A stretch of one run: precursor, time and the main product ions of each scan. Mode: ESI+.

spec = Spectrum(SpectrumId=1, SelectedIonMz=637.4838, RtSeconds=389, ions=[(184.072, 26), (189.163, 26), (264.262, 31), (283.182, 24), (283.239, 219), (284.246, 81), (301.251, 60), (319.083, 26), (319.223, 999), (320.223, 188), (321.233, 24), (341.205, 167), (342.210, 36), (343.217, 32)])

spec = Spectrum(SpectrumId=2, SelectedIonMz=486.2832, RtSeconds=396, ions=[(145.099, 22), (199.150, 26), (209.137, 27), (213.166, 20), (227.145, 28), (228.146, 18), (320.251, 26), (337.252, 55), (338.257, 47), (411.247, 93), (412.277, 69), (413.278, 62), (430.283, 31), (445.266, 21), (468.279, 33), (469.273, 22), (470.286, 25), (486.280, 999)])

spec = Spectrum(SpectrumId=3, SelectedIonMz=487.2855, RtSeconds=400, ions=[(184.078, 41), (189.161, 36), (199.150, 39), (209.126, 38), (210.137, 61), (338.263, 47), (411.252, 368), (412.255, 105), (413.263, 144), (429.244, 68), (431.290, 41), (468.273, 172), (469.277, 42), (469.305, 39), (470.285, 80), (485.295, 42), (485.338, 44), (487.288, 999)])

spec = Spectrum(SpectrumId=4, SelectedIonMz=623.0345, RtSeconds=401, ions=[(287.949, 75), (289.945, 92), (331.957, 130), (333.948, 67), (351.958, 97), (353.955, 66), (393.972, 194), (395.964, 64), (413.974, 136), (415.973, 176), (455.991, 190), (457.977, 65), (475.989, 215), (477.988, 426), (540.007, 999), (541.011, 166), (558.018, 367), (623.032, 918)])

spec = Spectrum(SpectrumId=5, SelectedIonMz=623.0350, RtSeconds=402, ions=[(165.091, 86), (291.936, 73), (331.953, 142), (333.951, 59), (351.963, 170), (353.958, 92), (393.970, 341), (413.975, 162), (415.973, 155), (455.984, 248), (457.978, 82), (475.990, 243), (477.989, 476), (478.989, 61), (540.008, 944), (541.012, 126), (558.015, 313), (623.033, 999)])

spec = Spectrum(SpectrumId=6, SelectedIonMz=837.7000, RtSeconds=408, ions=[(109.104, 35), (125.094, 87), (163.150, 50), (184.075, 371), (201.164, 58), (255.208, 125), (283.230, 50), (283.248, 69), (285.252, 133), (286.258, 43), (383.330, 999), (384.333, 349), (387.279, 126), (388.295, 55), (401.337, 421), (402.346, 119), (421.242, 35), (421.311, 38)])

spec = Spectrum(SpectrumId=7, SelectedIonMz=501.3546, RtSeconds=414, ions=[(109.101, 32), (147.080, 30), (147.118, 26), (149.026, 23), (161.139, 21), (203.071, 31), (215.070, 29), (333.237, 23), (383.336, 27), (428.300, 25), (441.213, 43), (441.293, 367), (442.268, 62), (442.296, 91), (443.291, 24), (486.296, 27), (499.338, 605), (501.351, 999)])

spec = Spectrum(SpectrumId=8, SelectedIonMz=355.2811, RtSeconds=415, ions=[(101.044, 28), (119.055, 43), (119.087, 43), (121.103, 29), (124.995, 38), (131.046, 26), (133.065, 40), (165.094, 45), (177.034, 27), (184.070, 208), (185.065, 60), (220.210, 28), (257.143, 27), (309.194, 27), (353.254, 26), (355.280, 999)])

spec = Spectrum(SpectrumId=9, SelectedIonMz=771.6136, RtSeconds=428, ions=[(184.074, 599), (185.076, 29), (353.265, 999), (354.267, 192), (355.270, 28), (439.317, 177), (440.318, 51), (441.206, 20), (441.333, 613), (442.263, 23), (442.336, 168), (443.342, 28), (459.342, 120), (460.350, 43), (709.501, 22)])

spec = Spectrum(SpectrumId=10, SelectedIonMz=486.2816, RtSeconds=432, ions=[(227.137, 15), (319.102, 28), (319.242, 21), (337.250, 30), (349.209, 15), (358.229, 12), (375.128, 22), (375.164, 20), (411.242, 79), (412.269, 53), (413.271, 34), (468.217, 15), (468.263, 38), (469.276, 31), (470.287, 28), (483.329, 27), (484.353, 12), (486.281, 999)])

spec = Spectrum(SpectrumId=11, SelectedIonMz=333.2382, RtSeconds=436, ions=[(98.090, 35), (105.070, 30), (107.096, 34), (121.055, 33), (128.968, 32), (133.098, 46), (139.020, 38), (151.019, 31), (174.968, 33), (175.022, 41), (175.065, 37), (225.054, 37), (243.073, 40), (253.078, 37), (255.045, 33), (255.085, 33), (265.087, 31), (333.237, 999)])

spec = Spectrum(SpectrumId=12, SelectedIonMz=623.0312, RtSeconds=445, ions=[(125.994, 63), (289.939, 73), (329.937, 64), (331.961, 143), (349.966, 60), (351.959, 210), (393.968, 228), (395.955, 63), (413.967, 93), (415.967, 177), (455.979, 198), (457.980, 73), (475.990, 276), (477.989, 464), (540.010, 999), (541.005, 152), (558.017, 372), (623.027, 869)])

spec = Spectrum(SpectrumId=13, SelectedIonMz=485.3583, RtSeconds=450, ions=[(411.247, 20), (413.266, 9), (468.271, 11), (470.285, 6), (485.357, 999)])

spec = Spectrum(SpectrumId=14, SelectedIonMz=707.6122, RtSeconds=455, ions=[(184.073, 873), (185.078, 65), (363.283, 44), (365.301, 999), (366.304, 218)])

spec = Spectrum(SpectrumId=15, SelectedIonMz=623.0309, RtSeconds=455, ions=[(125.990, 87), (287.951, 84), (290.926, 61), (291.942, 64), (331.955, 144), (351.957, 109), (393.973, 252), (395.967, 77), (413.971, 144), (415.975, 197), (455.986, 227), (475.993, 219), (477.986, 424), (540.002, 999), (541.013, 116), (558.018, 437), (559.020, 65), (623.033, 913)])

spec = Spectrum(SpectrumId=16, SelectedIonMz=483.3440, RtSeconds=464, ions=[(95.082, 21), (130.074, 37), (158.081, 25), (227.138, 24), (235.153, 46), (241.197, 21), (253.143, 19), (335.240, 56), (336.237, 41), (337.246, 41), (338.257, 21), (353.224, 22), (410.268, 29), (411.257, 54), (412.284, 37), (446.292, 32), (468.275, 39), (483.344, 999)])

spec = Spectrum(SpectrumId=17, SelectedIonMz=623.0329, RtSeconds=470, ions=[(287.951, 84), (289.941, 102), (290.910, 61), (331.958, 89), (351.949, 89), (393.974, 197), (413.981, 126), (415.970, 187), (455.978, 205), (457.983, 95), (475.992, 259), (477.989, 372), (478.975, 78), (539.917, 56), (540.003, 999), (541.002, 95), (558.018, 267), (623.031, 807)])

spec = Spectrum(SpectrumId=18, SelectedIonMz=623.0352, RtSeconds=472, ions=[(125.995, 77), (289.939, 69), (329.953, 74), (331.957, 90), (351.956, 86), (371.970, 65), (373.957, 68), (393.974, 277), (413.971, 151), (415.965, 127), (455.981, 195), (457.974, 82), (475.998, 239), (477.989, 385), (478.991, 67), (540.005, 973), (558.022, 314), (623.030, 999)])

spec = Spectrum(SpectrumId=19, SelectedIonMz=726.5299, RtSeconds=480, ions=[(146.982, 690), (184.072, 634), (227.120, 135), (227.144, 199), (253.157, 158), (265.246, 174), (317.228, 308), (335.233, 999), (336.232, 276), (353.248, 328), (354.250, 229), (410.268, 566), (411.277, 155), (428.280, 509), (543.497, 168), (667.467, 428), (668.486, 272), (669.484, 246)])

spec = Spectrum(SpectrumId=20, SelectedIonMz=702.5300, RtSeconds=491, ions=[(158.079, 56), (184.074, 999), (199.145, 77), (209.131, 92), (225.132, 55), (227.140, 206), (235.147, 64), (253.158, 147), (317.224, 295), (318.232, 65), (335.234, 932), (336.240, 243), (353.249, 350), (354.240, 87), (410.268, 449), (411.273, 104), (428.277, 370), (429.278, 109)])

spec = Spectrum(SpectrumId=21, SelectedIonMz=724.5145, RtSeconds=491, ions=[(124.997, 34), (184.074, 939), (185.077, 112), (186.078, 39), (265.253, 24), (335.232, 23), (393.238, 22), (421.231, 20), (450.271, 23), (468.271, 475), (469.281, 141), (470.285, 24), (649.448, 24), (667.487, 23), (721.591, 21), (724.514, 999)])

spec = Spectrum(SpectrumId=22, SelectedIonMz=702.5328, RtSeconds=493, ions=[(184.074, 999), (227.143, 77), (228.147, 35), (253.160, 57), (301.132, 31), (317.207, 59), (317.231, 68), (335.235, 250), (336.240, 52), (353.243, 97), (354.246, 50), (373.185, 88), (410.267, 110), (411.278, 39), (428.277, 93), (609.440, 75), (610.444, 36), (611.432, 39)])

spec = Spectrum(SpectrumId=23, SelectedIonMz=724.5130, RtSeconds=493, ions=[(125.002, 35), (146.979, 30), (184.073, 999), (185.077, 97), (186.081, 25), (227.141, 25), (317.229, 28), (319.241, 32), (335.239, 40), (337.255, 101), (353.252, 25), (363.287, 46), (412.285, 83), (428.269, 26), (468.272, 122), (469.277, 30), (667.483, 29), (724.512, 208)])

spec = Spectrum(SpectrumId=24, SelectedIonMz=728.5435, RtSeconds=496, ions=[(184.072, 919), (199.148, 75), (209.133, 89), (225.161, 55), (227.141, 230), (253.159, 122), (317.223, 200), (318.228, 100), (335.235, 999), (336.238, 244), (337.252, 56), (353.245, 394), (354.247, 89), (410.268, 366), (411.269, 127), (412.278, 63), (428.278, 385), (429.278, 134)])

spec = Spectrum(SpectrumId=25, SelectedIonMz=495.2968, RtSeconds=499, ions=[(104.109, 155), (158.964, 61), (184.052, 154), (184.075, 535), (185.082, 107), (406.157, 66), (493.233, 60), (493.348, 58), (495.295, 999)])

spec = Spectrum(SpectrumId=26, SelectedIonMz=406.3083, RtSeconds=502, ions=[(130.064, 32), (135.003, 14), (143.070, 16), (156.080, 25), (168.080, 69), (180.080, 20), (182.062, 14), (182.095, 33), (183.069, 49), (184.074, 166), (196.074, 61), (198.090, 53), (199.099, 13), (264.266, 35), (265.268, 17), (378.307, 80), (379.315, 22), (406.307, 999)])

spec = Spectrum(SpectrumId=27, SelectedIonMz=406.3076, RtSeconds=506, ions=[(130.066, 54), (156.083, 35), (168.076, 50), (170.101, 29), (180.080, 27), (183.068, 66), (184.074, 201), (185.081, 34), (196.044, 18), (196.077, 91), (197.078, 32), (198.093, 44), (199.096, 22), (224.100, 22), (264.266, 79), (378.307, 72), (379.320, 29), (406.309, 999)])

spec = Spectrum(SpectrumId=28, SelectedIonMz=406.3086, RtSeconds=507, ions=[(124.994, 26), (130.065, 79), (156.083, 43), (168.080, 51), (170.098, 29), (182.097, 45), (183.070, 63), (184.071, 217), (185.076, 30), (196.076, 74), (197.083, 28), (198.093, 55), (264.268, 87), (265.280, 24), (294.224, 19), (378.310, 61), (379.314, 63), (406.309, 999)])

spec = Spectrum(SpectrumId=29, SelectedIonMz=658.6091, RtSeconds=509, ions=[(135.000, 38), (200.953, 30), (258.274, 30), (264.212, 34), (265.151, 31), (280.253, 30), (295.285, 36), (309.248, 39), (319.233, 30), (375.215, 39), (381.201, 30), (488.305, 41), (520.489, 59), (656.625, 39), (658.606, 999)])

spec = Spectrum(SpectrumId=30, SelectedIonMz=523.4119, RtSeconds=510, ions=[(135.007, 45), (142.943, 47), (147.118, 76), (163.152, 47), (175.108, 47), (184.074, 200), (184.890, 61), (254.278, 56), (291.224, 50), (309.120, 45), (313.142, 48), (317.224, 63), (329.234, 64), (335.217, 75), (453.232, 61), (505.396, 217), (506.416, 55), (523.408, 999)])

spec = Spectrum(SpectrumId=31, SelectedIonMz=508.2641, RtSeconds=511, ions=[(135.004, 14), (135.068, 22), (149.132, 14), (184.073, 20), (184.138, 17), (267.127, 16), (464.280, 15), (467.353, 17), (467.392, 18), (505.422, 21), (505.507, 14), (506.249, 25), (506.415, 18), (508.263, 999)])

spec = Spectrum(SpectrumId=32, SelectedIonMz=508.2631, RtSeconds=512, ions=[(176.069, 17), (184.076, 17), (505.423, 22), (506.255, 40), (508.260, 999)])

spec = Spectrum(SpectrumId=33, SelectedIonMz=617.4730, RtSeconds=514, ions=[(195.099, 56), (250.258, 37), (264.271, 149), (265.272, 39), (287.943, 50), (317.201, 35), (333.203, 33), (335.220, 358), (336.227, 70), (499.399, 40), (508.264, 103), (510.306, 34), (614.604, 40), (615.393, 34), (615.444, 75), (615.482, 81), (615.566, 41), (617.475, 999)])

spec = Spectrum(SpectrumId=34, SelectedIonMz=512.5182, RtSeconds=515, ions=[(135.004, 9), (185.882, 12), (256.269, 16), (277.146, 7), (283.266, 16), (352.102, 7), (375.762, 8), (457.174, 8), (473.352, 7), (509.214, 10), (509.264, 56), (509.355, 7), (510.005, 7), (510.186, 10), (510.277, 113), (510.495, 15), (512.517, 999)])

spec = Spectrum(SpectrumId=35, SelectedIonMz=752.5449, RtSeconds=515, ions=[(146.980, 237), (184.074, 701), (185.076, 74), (468.177, 64), (468.272, 548), (469.254, 87), (469.278, 90), (470.272, 91), (551.480, 86), (571.458, 44), (571.520, 48), (573.485, 146), (694.518, 59), (695.486, 61), (697.471, 78), (709.527, 67), (750.517, 68), (752.547, 999)])

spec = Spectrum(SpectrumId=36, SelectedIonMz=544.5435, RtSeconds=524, ions=[(134.980, 14), (135.003, 25), (225.111, 25), (253.133, 18), (290.265, 13), (311.297, 16), (369.344, 15), (480.455, 20), (528.495, 13), (541.428, 14), (541.546, 54), (542.455, 18), (542.534, 14), (544.543, 999)])

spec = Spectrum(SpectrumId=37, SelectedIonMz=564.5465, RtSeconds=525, ions=[(119.088, 13), (164.923, 14), (176.005, 13), (226.951, 35), (264.271, 63), (265.271, 29), (284.300, 22), (390.129, 13), (494.272, 20), (495.273, 27), (508.255, 125), (509.241, 20), (509.285, 25), (510.285, 18), (561.275, 25), (562.263, 20), (562.524, 44), (564.549, 999)])

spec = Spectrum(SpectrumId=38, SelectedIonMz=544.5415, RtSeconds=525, ions=[(108.039, 17), (134.997, 35), (252.883, 14), (253.141, 26), (359.209, 14), (499.454, 13), (501.510, 17), (502.391, 14), (541.424, 17), (541.459, 25), (541.532, 40), (542.514, 29), (542.541, 33), (544.545, 999)])

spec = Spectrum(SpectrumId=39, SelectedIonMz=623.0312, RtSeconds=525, ions=[(287.949, 114), (393.959, 244), (413.981, 142), (415.963, 177), (455.987, 284), (475.936, 168), (475.986, 154), (477.986, 348), (508.263, 339), (509.272, 122), (510.233, 142), (510.288, 131), (539.928, 119), (539.998, 999), (541.011, 122), (557.954, 135), (557.998, 354), (623.036, 899)])

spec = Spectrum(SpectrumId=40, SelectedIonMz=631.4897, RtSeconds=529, ions=[(121.096, 43), (135.005, 80), (135.991, 53), (158.966, 80), (221.117, 47), (226.948, 64), (264.261, 61), (317.185, 45), (349.235, 676), (350.238, 156), (490.252, 74), (494.287, 78), (508.260, 238), (561.287, 67), (628.510, 45), (629.466, 535), (629.540, 79), (631.482, 999)])

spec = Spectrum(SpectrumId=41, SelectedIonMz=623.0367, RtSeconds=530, ions=[(158.964, 155), (274.929, 103), (309.962, 98), (316.942, 124), (331.951, 152), (393.965, 261), (415.965, 117), (429.326, 302), (430.334, 100), (455.985, 267), (475.987, 212), (477.993, 491), (508.265, 251), (509.269, 133), (510.280, 148), (540.002, 999), (558.015, 206), (623.034, 892)])

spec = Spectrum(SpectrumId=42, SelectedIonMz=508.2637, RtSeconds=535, ions=[(211.086, 10), (236.235, 54), (237.243, 13), (252.249, 11), (264.218, 11), (264.266, 57), (265.268, 12), (282.260, 9), (321.270, 9), (329.179, 12), (469.323, 11), (505.380, 9), (506.222, 9), (506.256, 11), (508.264, 999)])

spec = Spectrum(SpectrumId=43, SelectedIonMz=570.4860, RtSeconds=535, ions=[(236.244, 40), (250.252, 37), (264.269, 77), (283.266, 40), (284.302, 51), (285.305, 43), (311.294, 74), (312.327, 50), (508.257, 101), (509.263, 58), (510.270, 133), (551.507, 61), (552.448, 49), (567.549, 66), (568.406, 65), (568.455, 43), (568.568, 82), (570.487, 999)])

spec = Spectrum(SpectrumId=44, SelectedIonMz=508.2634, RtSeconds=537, ions=[(224.239, 58), (228.235, 22), (236.153, 13), (236.185, 32), (236.237, 529), (237.230, 35), (250.258, 24), (252.257, 27), (254.249, 79), (264.268, 356), (265.269, 39), (282.239, 14), (282.277, 45), (373.236, 18), (482.278, 14), (506.222, 15), (508.262, 999)])

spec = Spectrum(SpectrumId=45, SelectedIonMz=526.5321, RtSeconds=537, ions=[(199.082, 15), (203.130, 15), (220.134, 14), (247.158, 15), (310.251, 17), (335.247, 20), (413.278, 14), (510.293, 15), (523.386, 23), (524.204, 15), (524.252, 18), (524.516, 30), (526.532, 999)])

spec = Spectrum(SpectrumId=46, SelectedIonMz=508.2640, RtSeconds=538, ions=[(142.939, 15), (224.239, 27), (225.241, 16), (228.220, 13), (236.237, 384), (237.243, 44), (242.231, 11), (252.261, 45), (254.246, 62), (264.268, 305), (265.271, 29), (266.227, 12), (282.280, 44), (283.292, 13), (492.279, 12), (492.451, 11), (506.258, 12), (508.262, 999)])

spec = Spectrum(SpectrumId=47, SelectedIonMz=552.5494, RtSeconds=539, ions=[(134.999, 26), (142.931, 48), (226.251, 44), (251.256, 31), (282.271, 32), (472.481, 27), (516.484, 24), (534.476, 29), (534.565, 52), (535.538, 34), (536.512, 32), (549.269, 64), (549.289, 67), (550.279, 89), (550.483, 29), (550.536, 53), (550.636, 33), (552.548, 999)])

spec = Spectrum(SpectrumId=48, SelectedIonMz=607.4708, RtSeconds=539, ions=[(111.104, 45), (142.942, 54), (162.046, 59), (200.952, 359), (264.270, 160), (283.254, 91), (284.267, 44), (349.229, 87), (366.197, 59), (490.220, 57), (506.218, 56), (508.254, 67), (589.457, 62), (590.550, 48), (605.368, 119), (605.464, 180), (605.539, 49), (607.473, 999)])

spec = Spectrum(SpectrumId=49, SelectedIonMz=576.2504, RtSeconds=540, ions=[(164.923, 41), (250.256, 50), (318.241, 29), (373.233, 28), (508.157, 74), (508.264, 999), (509.210, 79), (509.265, 362), (510.208, 42), (510.278, 150), (535.257, 40), (573.380, 28), (573.463, 45), (573.520, 34), (573.573, 42), (574.253, 28), (574.509, 64), (574.588, 39)])

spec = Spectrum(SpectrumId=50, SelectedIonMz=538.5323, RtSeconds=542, ions=[(135.119, 26), (200.956, 50), (224.233, 37), (236.198, 29), (236.236, 285), (237.208, 24), (237.244, 68), (252.266, 48), (254.215, 25), (254.246, 63), (262.258, 44), (264.209, 44), (264.268, 392), (265.271, 146), (282.282, 78), (311.281, 40), (536.535, 29), (538.534, 999)])

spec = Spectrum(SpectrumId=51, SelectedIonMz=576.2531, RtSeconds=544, ions=[(105.074, 26), (142.943, 27), (164.921, 100), (184.896, 25), (250.245, 29), (443.340, 31), (508.160, 29), (508.263, 999), (509.215, 63), (509.268, 316), (510.276, 190), (511.281, 40), (573.491, 29), (574.480, 47), (574.535, 35), (574.577, 24)])

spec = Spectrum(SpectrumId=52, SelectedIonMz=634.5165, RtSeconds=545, ions=[(142.943, 107), (223.095, 98), (226.953, 160), (235.131, 81), (264.280, 95), (278.279, 100), (349.207, 80), (349.240, 200), (429.323, 97), (508.263, 734), (509.234, 119), (509.267, 321), (510.251, 153), (510.284, 221), (631.494, 409), (632.430, 142), (632.501, 460), (634.516, 999)])

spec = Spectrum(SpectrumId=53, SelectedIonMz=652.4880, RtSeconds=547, ions=[(264.268, 70), (278.283, 124), (279.285, 32), (296.291, 37), (297.285, 26), (486.280, 47), (508.266, 26), (584.359, 35), (584.499, 999), (585.506, 397), (586.503, 112), (587.518, 24), (649.458, 23)])

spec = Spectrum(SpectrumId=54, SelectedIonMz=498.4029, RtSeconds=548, ions=[(101.075, 12), (158.963, 45), (184.072, 12), (188.121, 25), (190.101, 34), (191.068, 11), (191.105, 26), (192.106, 10), (220.086, 15), (226.950, 48), (429.309, 14), (451.226, 12), (470.342, 29), (470.409, 114), (471.398, 42), (472.415, 14), (495.298, 11), (498.402, 999)])

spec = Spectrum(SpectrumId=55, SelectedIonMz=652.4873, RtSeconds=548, ions=[(135.001, 71), (226.956, 47), (264.260, 94), (266.285, 82), (278.244, 44), (278.282, 260), (279.286, 120), (296.292, 79), (325.199, 32), (486.198, 35), (486.255, 81), (487.286, 47), (508.261, 46), (584.330, 33), (584.498, 999), (585.505, 330), (586.502, 89), (649.549, 45)])

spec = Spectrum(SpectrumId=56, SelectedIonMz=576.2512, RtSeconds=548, ions=[(164.922, 63), (308.300, 27), (317.209, 41), (336.294, 28), (508.080, 35), (508.130, 35), (508.198, 210), (508.262, 999), (509.218, 89), (509.267, 354), (510.203, 44), (510.274, 169), (511.223, 36), (511.268, 46), (573.441, 74), (573.547, 27), (574.450, 55), (574.581, 49)])

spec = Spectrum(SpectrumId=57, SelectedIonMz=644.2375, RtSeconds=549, ions=[(226.933, 29), (244.971, 30), (264.257, 31), (282.278, 39), (283.267, 55), (284.274, 33), (331.220, 29), (508.156, 55), (508.266, 999), (509.268, 301), (510.276, 215), (511.204, 30), (511.264, 48), (579.474, 32), (584.499, 125), (585.513, 80), (586.496, 34), (641.468, 30)])

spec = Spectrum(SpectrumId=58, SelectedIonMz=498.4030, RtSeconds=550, ions=[(158.965, 66), (175.106, 23), (176.079, 34), (184.071, 28), (188.121, 51), (190.100, 74), (191.034, 22), (191.103, 377), (192.079, 31), (192.109, 114), (205.125, 23), (219.104, 40), (220.109, 53), (470.414, 450), (471.351, 53), (471.411, 84), (472.431, 25), (498.403, 999)])

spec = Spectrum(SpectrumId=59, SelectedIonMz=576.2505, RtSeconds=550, ions=[(142.938, 51), (240.988, 22), (373.219, 25), (508.124, 37), (508.264, 999), (509.204, 52), (509.262, 331), (510.148, 24), (510.274, 228), (511.266, 39), (573.458, 37), (573.496, 34), (574.452, 39), (574.546, 35)])

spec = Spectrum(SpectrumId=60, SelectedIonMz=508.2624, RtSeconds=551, ions=[(107.090, 7), (120.005, 10), (132.984, 7), (135.004, 12), (176.066, 8), (238.252, 7), (250.216, 9), (250.254, 56), (251.259, 19), (264.267, 21), (268.262, 12), (287.188, 8), (469.370, 8), (506.255, 12), (508.263, 999)])

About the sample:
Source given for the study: animalia
MS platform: maXis
Preparation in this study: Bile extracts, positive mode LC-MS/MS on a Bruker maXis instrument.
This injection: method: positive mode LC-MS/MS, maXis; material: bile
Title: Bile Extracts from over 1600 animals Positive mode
